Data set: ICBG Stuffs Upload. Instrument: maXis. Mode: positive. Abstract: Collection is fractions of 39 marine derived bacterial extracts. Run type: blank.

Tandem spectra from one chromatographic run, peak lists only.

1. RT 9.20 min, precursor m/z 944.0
106.0	28
114.5	31
143.9	24
159.0	24
160.0	23
221.1	22
227.0	100
229.0	24
270.0	24
294.9	29
298.9	28
329.2	74
330.2	34
337.2	29
347.3	26
362.9	22
362.9	23
379.2	21
397.2	21
406.4	31
412.8	25
413.8	30
430.9	27
466.2	64
466.3	24
471.2	26
481.2	22
491.2	25
507.1	31
537.6	21
566.9	22
601.2	53
703.5	22
704.5	21
706.7	22
944.0	37

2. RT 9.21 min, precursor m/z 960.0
109.6	26
135.0	29
159.0	32
227.0	100
230.9	31
235.1	37
242.9	28
245.1	27
271.0	28
300.9	26
302.3	26
313.1	25
329.2	57
329.2	27
329.3	50
344.2	29
362.2	25
370.9	26
397.2	48
419.2	26
420.9	26
446.9	24
447.9	30
465.2	39
466.2	24
477.2	27
488.9	25
595.4	30
623.4	26
657.0	33
657.5	26
704.8	27
748.3	26
777.7	26
933.2	30
956.7	25

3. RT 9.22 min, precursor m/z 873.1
90.7	19
91.0	26
103.1	19
112.3	17
159.0	29
162.9	23
174.9	25
207.2	22
218.9	17
227.0	100
242.9	19
243.9	19
258.1	24
264.9	17
266.0	22
277.0	26
291.1	18
329.2	47
352.8	20
366.9	19
399.2	19
399.3	24
403.2	19
430.9	22
464.3	19
465.2	60
521.2	23
544.8	19
562.1	19
634.9	22
643.6	19
666.4	21
806.6	21
831.6	19
841.0	19
873.5	17

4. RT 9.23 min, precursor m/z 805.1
54.8	24
89.6	22
108.2	27
109.1	22
152.0	22
159.0	69
196.0	28
227.0	100
228.0	22
230.9	21
235.2	29
294.9	25
308.2	25
324.6	22
329.2	90
362.9	30
366.9	22
397.2	25
407.4	22
430.9	25
446.3	25
465.2	33
466.2	36
469.8	25
511.8	24
520.4	23
534.2	22
589.8	23
605.2	24
667.5	22
676.0	25
737.5	24
745.1	22
781.5	21
786.2	24
802.0	29

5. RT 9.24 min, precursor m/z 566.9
85.5	14
90.0	17
91.0	25
92.8	21
93.0	21
114.3	15
114.8	19
126.9	13
159.0	83
179.0	13
181.0	16
188.7	13
200.7	16
221.1	13
226.6	16
227.0	100
227.9	13
297.1	14
299.9	13
329.3	15
366.9	13
397.3	18
437.0	14
450.9	14
475.3	14
480.2	16
493.4	15
506.3	19
522.3	14
537.3	13
563.4	16
563.5	14
564.4	14
565.2	19
565.3	13
566.6	13

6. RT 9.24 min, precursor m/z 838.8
64.6	10
100.7	10
106.7	11
123.7	9
159.0	35
160.0	9
161.1	10
177.0	11
198.9	11
213.6	9
220.2	10
227.0	100
228.0	17
233.0	9
237.1	9
277.1	9
294.4	9
294.9	26
300.5	10
305.1	10
322.2	12
326.4	9
330.2	12
362.9	41
430.9	36
432.9	10
492.2	10
492.4	14
556.8	10
661.1	10
703.5	12
793.5	11
796.7	9
818.6	10
837.0	9
838.7	10

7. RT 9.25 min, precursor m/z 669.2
88.9	59
105.6	77
115.2	58
147.1	76
159.0	74
162.6	56
163.1	61
183.5	58
226.9	59
252.9	55
255.1	58
267.0	62
276.8	56
289.2	61
312.3	68
330.2	64
330.7	59
364.9	55
395.2	65
397.2	52
398.2	100
434.3	56
442.5	74
446.3	56
461.2	64
461.8	53
517.4	62
525.3	52
548.8	59
588.8	56
626.3	55
635.4	61
638.3	55
645.1	53
667.6	53
669.3	68

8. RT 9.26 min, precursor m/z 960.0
160.0	40
189.7	53
191.1	48
216.5	47
237.0	45
242.9	47
296.0	45
311.1	40
319.9	57
328.9	39
329.2	100
330.3	37
344.0	37
368.3	62
377.3	53
414.8	49
417.3	55
449.3	42
465.2	73
469.2	38
472.8	45
487.0	42
490.4	44
505.8	44
553.3	57
593.4	39
597.4	44
660.9	50
682.2	50
699.3	50
761.6	44
786.3	43
797.8	50
815.7	40
816.7	44
822.0	41

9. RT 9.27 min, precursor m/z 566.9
91.0	14
95.4	18
133.1	19
143.9	13
145.0	14
159.0	100
160.0	15
178.2	19
179.0	17
226.8	19
226.9	50
227.9	12
240.9	21
243.9	18
257.2	12
265.2	17
282.3	21
314.9	14
332.9	16
339.2	15
342.9	23
357.9	23
363.9	17
371.2	14
371.5	13
401.9	20
441.3	18
455.3	17
459.3	20
475.5	17
488.3	14
507.3	12
516.2	15
563.8	17
565.1	14
565.3	19

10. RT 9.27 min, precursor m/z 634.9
54.4	22
117.1	19
159.0	48
226.9	100
228.0	22
236.1	22
251.0	14
262.9	12
264.9	31
279.2	19
305.2	20
317.0	24
321.2	13
322.9	19
325.2	26
329.2	13
357.3	18
360.8	16
362.9	14
362.9	19
367.2	14
371.2	15
379.3	13
417.2	23
421.8	16
453.1	25
454.8	17
503.7	23
530.4	16
569.4	16
572.3	21
575.4	22
599.1	12
631.5	15
632.5	15
633.1	12

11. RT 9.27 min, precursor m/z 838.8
46.7	11
69.1	20
113.4	15
159.0	57
194.9	16
226.9	100
229.0	10
242.9	11
243.0	18
243.1	12
252.0	11
271.3	13
273.5	15
294.9	10
303.2	13
319.4	12
329.2	11
362.9	25
363.9	12
371.2	11
417.3	11
430.9	14
433.3	14
465.2	12
507.8	11
517.1	12
556.9	11
585.5	12
597.5	11
609.3	13
680.8	21
690.1	13
697.7	13
815.6	13
820.2	11
836.9	14

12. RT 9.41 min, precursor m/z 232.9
87.8	48
96.9	27
98.0	45
98.1	12
110.0	77
114.0	29
115.0	43
116.0	33
128.9	55
131.9	9
132.9	45
140.9	41
149.0	37
154.6	56
156.1	55
158.9	100
168.9	43
170.9	56
176.9	38
179.0	24
180.9	43
183.9	25
186.9	24
187.9	63
187.9	35
191.9	59
194.9	53
194.9	42
195.9	56
196.4	44
200.9	60
205.9	32
209.0	21
212.9	49
227.1	45
230.9	59

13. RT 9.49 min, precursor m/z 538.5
130.8	42
130.9	37
133.6	35
155.0	40
156.0	35
166.0	39
178.9	34
246.9	43
247.9	49
281.0	35
294.9	42
299.0	38
319.9	34
321.5	100
330.0	37
330.5	36
331.0	45
339.5	65
348.5	88
368.5	43
372.7	44
376.5	48
385.8	39
386.5	40
387.0	34
390.0	34
395.5	99
399.3	52
402.0	35
404.5	39
412.0	40
425.4	40
437.0	36
438.9	39
451.5	43
452.8	37

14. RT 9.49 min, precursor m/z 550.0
93.5	67
116.0	59
134.0	94
162.0	59
169.0	41
206.9	55
210.9	47
217.0	40
239.0	44
249.9	45
250.9	46
306.1	41
321.9	43
330.9	41
337.2	46
340.9	52
348.5	51
360.8	43
364.8	63
376.9	47
411.9	52
417.5	43
423.3	100
435.3	52
436.8	60
451.5	63
455.8	56
470.1	44
474.4	41
474.9	45
479.8	66
481.8	43
489.2	54
506.8	44
546.0	62
548.4	52

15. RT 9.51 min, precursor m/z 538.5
95.0	28
112.0	39
174.5	26
176.0	41
181.0	27
189.0	30
234.9	31
239.1	29
241.9	28
241.9	27
247.9	28
248.9	38
256.5	33
283.5	40
292.5	26
293.0	35
312.5	28
312.5	32
321.5	36
321.9	29
339.5	38
348.5	34
366.8	29
368.5	32
378.0	32
384.0	48
393.5	33
395.5	100
395.9	27
404.5	27
423.8	32
442.5	34
466.8	35
469.3	32
483.3	37
538.3	31

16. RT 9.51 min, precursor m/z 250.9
45.0	33
55.4	44
65.5	44
102.9	33
132.6	32
149.9	32
153.9	39
157.0	42
158.9	44
165.6	32
167.9	79
168.9	81
175.9	37
176.9	34
177.9	100
179.4	36
180.9	39
181.6	41
185.9	37
186.9	40
190.9	34
197.9	37
198.9	39
201.1	32
203.9	63
208.4	48
212.9	38
215.4	35
216.4	38
217.4	70
227.0	33
235.0	36
237.9	36
243.7	37
243.9	32
250.9	41

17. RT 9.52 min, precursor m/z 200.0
67.6	28
76.6	32
81.4	22
81.6	32
96.9	30
114.0	29
116.3	34
117.0	21
121.0	46
129.0	28
132.0	21
133.0	21
134.9	55
139.0	28
140.0	46
141.0	28
147.0	26
148.0	28
149.0	28
153.0	23
154.0	26
157.0	47
158.0	26
159.0	69
161.0	22
161.3	24
162.0	22
163.1	23
164.5	27
166.5	42
171.9	28
175.0	21
176.9	26
177.0	100
180.9	34
195.0	40

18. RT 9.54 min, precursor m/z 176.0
54.4	58
71.7	49
79.8	60
99.9	45
109.8	49
113.3	66
114.0	42
115.0	65
116.9	51
120.0	48
120.9	41
139.0	54
141.0	67
142.0	42
151.9	49
153.6	74
157.0	100
159.0	37
160.0	42
168.9	35
173.0	51

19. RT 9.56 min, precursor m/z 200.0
59.3	40
73.8	39
85.4	41
107.0	74
117.0	34
117.9	41
121.0	42
122.9	97
124.9	35
132.0	41
132.0	38
135.0	41
139.0	73
141.0	64
142.0	43
147.0	53
148.0	39
150.9	38
151.0	38
152.1	39
153.0	34
154.7	50
156.5	46
157.0	100
158.0	94
159.0	88
160.0	57
171.0	42
173.0	50
176.0	40
177.0	95
182.9	50
186.9	45
188.0	54
192.4	50
195.0	35

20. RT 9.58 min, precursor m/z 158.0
98.0	53
98.0	40
115.1	41
116.0	41
117.9	25
124.0	29
134.5	15
134.9	34
142.6	5
143.0	100

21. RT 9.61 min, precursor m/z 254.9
96.9	35
110.4	39
130.9	37
139.0	50
140.6	39
140.9	46
145.1	40
148.3	37
165.9	44
167.9	73
168.9	85
176.1	44
177.9	48
179.9	45
181.9	65
183.9	69
185.9	43
186.9	40
192.0	41
197.9	46
198.9	57
200.9	56
201.9	42
203.9	57
203.9	89
204.9	42
208.9	39
212.1	53
216.9	100
217.4	38
218.4	42
221.1	37
225.4	40
234.9	77
235.0	48
236.0	36

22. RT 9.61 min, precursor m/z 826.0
46.7	27
54.2	39
203.9	22
206.6	35
225.2	35
229.9	30
252.9	23
270.9	26
274.0	31
279.9	38
306.8	22
335.9	24
402.3	25
408.1	22
449.9	25
581.9	28
582.0	33
582.9	34
599.9	29
603.3	24
621.6	25
628.3	29
652.8	24
666.2	24
672.6	28
685.2	33
693.9	47
724.1	25
744.7	26
751.8	31
760.6	25
775.2	23
777.7	28
790.0	44
826.0	100
826.0	28

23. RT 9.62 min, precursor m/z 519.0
91.3	75
99.0	54
101.0	66
106.0	55
151.0	58
156.0	61
176.0	60
206.0	53
231.2	63
235.5	86
260.0	54
266.9	67
276.1	54
292.5	53
301.9	70
321.5	60
321.9	64
329.0	53
341.9	53
342.9	58
343.0	54
343.9	55
348.5	73
355.3	92
356.9	54
366.2	70
386.5	66
398.8	57
414.9	64
418.8	60
434.0	100
438.2	54
451.9	55
455.0	72
465.3	84
467.6	64

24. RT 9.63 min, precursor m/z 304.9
75.5	13
117.2	12
134.9	15
139.9	12
156.9	17
163.5	15
170.0	16
198.9	15
202.1	15
209.9	15
210.8	13
211.0	24
217.4	21
223.0	15
227.0	20
227.9	38
228.9	23
237.9	51
239.9	15
244.9	13
245.9	29
250.9	15
260.9	19
263.9	100
264.9	13
264.9	21
266.9	17
270.9	12
274.4	19
276.9	16
276.9	16
281.9	17
281.9	17
286.9	19
288.9	11
305.2	14

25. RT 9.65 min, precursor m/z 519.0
92.1	89
111.3	75
129.7	72
166.0	65
169.0	74
171.0	69
213.9	83
237.8	88
239.9	86
247.9	72
258.9	68
266.4	77
292.5	97
312.5	68
318.9	100
321.9	92
329.9	98
330.5	66
332.2	71
335.2	69
339.5	75
342.9	95
348.5	75
366.1	69
377.8	69
389.2	66
395.5	88
396.0	78
404.5	80
422.8	65
424.0	74
426.8	89
433.9	74
453.9	82
454.9	88
462.8	78

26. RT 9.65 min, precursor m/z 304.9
92.1	29
101.3	21
111.0	22
143.1	25
151.0	24
155.9	17
173.9	17
179.0	22
189.9	18
194.9	19
198.9	23
207.6	20
209.9	24
227.9	22
229.9	15
232.4	41
235.0	24
237.9	24
238.9	16
245.8	20
245.9	69
246.1	30
246.9	27
253.9	27
254.9	21
255.9	17
258.5	35
260.9	33
263.9	100
264.9	31
265.9	24
281.9	18
281.9	24
286.6	18
290.9	31
291.4	27

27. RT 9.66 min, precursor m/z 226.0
51.2	42
61.2	55
80.9	40
89.4	57
99.0	45
100.9	42
103.9	30
105.0	30
108.0	41
114.0	39
118.1	45
121.0	32
122.0	38
123.0	57
139.0	100
140.0	49
140.0	36
143.0	40
149.0	49
149.2	43
149.9	42
150.9	39
151.4	44
154.1	40
157.0	35
157.4	52
166.9	58
175.0	36
175.0	37
177.0	34
177.9	40
183.4	36
185.0	85
190.9	48
193.4	31
205.9	43

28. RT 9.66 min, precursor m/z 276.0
63.7	16
66.6	18
68.8	16
100.2	19
100.8	16
115.0	16
139.2	19
157.4	18
158.9	19
160.9	20
167.9	33
168.9	18
171.5	19
176.9	17
178.9	17
179.9	16
180.9	16
181.9	20
183.9	18
185.9	29
198.9	41
203.9	16
205.9	17
215.8	22
216.9	29
219.4	18
229.9	22
230.1	17
235.0	100
235.0	16
236.0	32
237.9	18
238.9	20
245.9	16
250.9	16
255.0	18

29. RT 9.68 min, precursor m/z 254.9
56.1	32
73.1	28
87.3	35
112.6	27
120.5	32
120.7	39
125.9	41
132.9	67
138.0	35
144.0	31
146.8	33
152.7	30
167.9	40
168.9	36
171.0	28
177.9	31
178.5	32
179.4	32
181.9	30
183.9	42
184.9	28
197.4	40
198.9	100
201.9	32
203.9	30
208.9	44
213.0	29
213.0	32
216.9	59
223.9	30
235.0	96
235.9	30
235.9	29
237.0	41
239.9	28
249.4	32

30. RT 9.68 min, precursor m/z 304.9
67.9	33
124.2	39
128.9	40
134.9	35
146.1	29
150.6	45
163.0	27
167.9	41
172.9	36
173.0	28
175.0	45
180.9	33
182.8	28
188.9	37
209.9	44
212.9	23
215.9	25
218.9	32
224.9	39
227.9	60
228.9	44
237.9	70
242.9	35
245.9	66
255.9	44
261.9	42
262.9	35
263.7	44
263.9	100
263.9	27
264.9	38
265.9	40
266.6	30
270.9	62
281.9	49
282.9	29

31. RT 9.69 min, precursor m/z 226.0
53.1	23
65.7	25
100.9	29
103.9	32
105.0	24
115.0	24
116.0	37
119.0	27
121.0	46
122.0	32
131.0	27
132.9	24
133.4	37
134.9	41
140.0	26
144.0	33
146.4	29
155.9	35
156.0	38
157.0	81
160.4	38
164.9	26
166.9	26
175.0	29
175.0	25
176.0	26
178.4	25
179.0	29
182.4	33
184.8	25
185.0	100
186.9	30
187.4	35
195.5	24
197.9	29
209.4	26

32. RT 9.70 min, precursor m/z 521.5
49.1	63
67.3	84
101.6	98
151.0	65
198.1	68
233.9	73
255.5	73
287.1	71
292.5	71
302.5	81
320.9	71
321.9	92
322.6	67
339.5	90
341.2	81
348.5	90
350.9	67
352.8	78
366.9	73
368.5	79
376.5	73
385.1	75
395.5	100
396.0	90
396.5	97
417.4	79
421.9	68
427.9	83
428.8	75
434.9	76
437.3	84
440.8	75
443.8	63
451.5	98
478.8	65
485.3	71

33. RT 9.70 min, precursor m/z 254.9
92.5	19
98.1	18
112.6	21
113.0	21
120.5	22
121.0	21
137.3	19
138.9	22
143.1	30
149.9	24
160.9	19
166.9	18
168.9	64
173.9	18
174.5	18
176.2	18
177.9	24
178.2	22
178.9	18
185.9	20
186.9	32
190.4	18
195.0	26
198.9	39
202.9	24
204.9	21
208.0	21
210.2	24
210.9	22
216.9	46
217.9	24
235.0	100
235.0	20
236.0	18
242.9	24
253.0	55

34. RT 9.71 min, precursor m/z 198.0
57.7	26
65.4	33
68.0	25
72.4	29
78.2	31
90.5	28
103.3	26
104.1	26
107.0	29
108.0	24
108.8	24
113.0	40
114.0	29
121.0	83
122.0	24
122.9	30
133.5	26
134.0	30
136.9	26
140.9	31
141.0	61
142.0	25
144.0	31
151.0	29
151.0	29
157.0	72
158.0	32
159.0	51
166.0	27
168.9	30
169.0	29
175.0	100
176.0	35
177.0	27
186.9	24
195.0	68

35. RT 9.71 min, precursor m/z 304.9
99.2	19
133.8	14
150.1	21
172.2	24
182.8	23
189.0	17
203.9	21
211.9	15
211.9	24
217.4	30
219.9	23
221.9	18
225.4	26
226.9	27
227.9	28
228.4	32
229.9	17
230.6	16
236.9	20
238.9	23
245.9	53
246.9	20
247.9	25
253.9	17
262.4	21
263.9	100
264.9	23
265.9	27
266.9	25
269.9	18
270.1	18
270.9	21
272.9	15
272.9	15
286.9	20
293.9	30

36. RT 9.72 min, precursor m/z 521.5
50.4	59
109.1	35
115.4	38
153.9	41
166.0	45
171.0	35
227.9	47
229.9	100
244.9	48
250.9	36
257.0	52
267.0	37
299.9	38
320.0	38
321.9	43
335.2	57
337.9	52
342.9	49
348.5	43
361.9	42
362.8	40
395.5	35
397.8	44
404.5	40
413.9	34
416.9	36
420.8	43
427.8	42
434.8	35
451.5	44
452.9	36
454.0	59
454.9	53
461.8	35
479.1	38
482.9	48

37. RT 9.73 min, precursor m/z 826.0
112.0	25
127.9	18
228.6	25
230.9	21
255.0	35
264.1	19
274.9	24
283.7	22
309.0	24
315.9	21
321.9	29
337.9	27
338.9	20
469.9	23
471.9	24
474.9	20
552.8	21
557.3	20
568.0	25
582.9	19
583.9	31
584.0	23
592.8	30
619.7	28
637.4	27
641.9	24
652.7	22
684.7	23
693.9	22
694.0	22
696.0	20
711.7	29
761.1	18
765.9	20
808.1	27
826.0	100

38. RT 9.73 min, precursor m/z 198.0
54.6	15
72.8	17
81.8	19
88.8	19
103.1	25
104.0	12
111.9	18
114.1	23
116.0	18
116.3	25
120.0	21
121.0	36
122.0	18
122.9	22
132.7	20
139.0	54
141.0	34
147.0	18
148.0	15
157.0	45
158.0	27
159.0	46
160.4	11
165.9	12
168.9	19
170.2	23
174.4	16
175.0	93
175.1	12
176.0	42
177.0	100
178.0	21
180.0	22
184.7	18
186.9	22
193.0	19

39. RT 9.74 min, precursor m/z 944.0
279.1	7
283.5	26
304.1	26
376.5	31
402.2	32
404.5	24
487.6	9
545.9	20
568.2	9
578.7	14
584.9	21
649.7	19
651.0	16
655.1	31
691.6	8
726.6	21
727.6	18
728.7	35
752.7	36
758.7	23
777.1	21
796.5	23
799.6	15
822.6	20
824.6	28
846.7	10
859.0	8
873.6	18
902.0	14
923.5	17
930.1	14
944.0	100
944.1	18

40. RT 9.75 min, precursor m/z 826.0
46.4	25
204.9	23
212.9	24
245.9	17
245.9	26
263.9	20
264.3	19
331.9	16
337.9	17
449.9	19
451.9	19
454.9	14
458.0	28
469.9	15
470.0	21
484.2	17
485.6	19
518.7	39
537.3	22
559.4	19
562.8	22
581.9	19
592.7	27
597.7	23
605.7	17
633.4	22
662.7	14
693.9	14
696.0	20
746.7	17
798.2	25
822.0	30
823.0	22
824.0	17
826.0	100
826.1	16
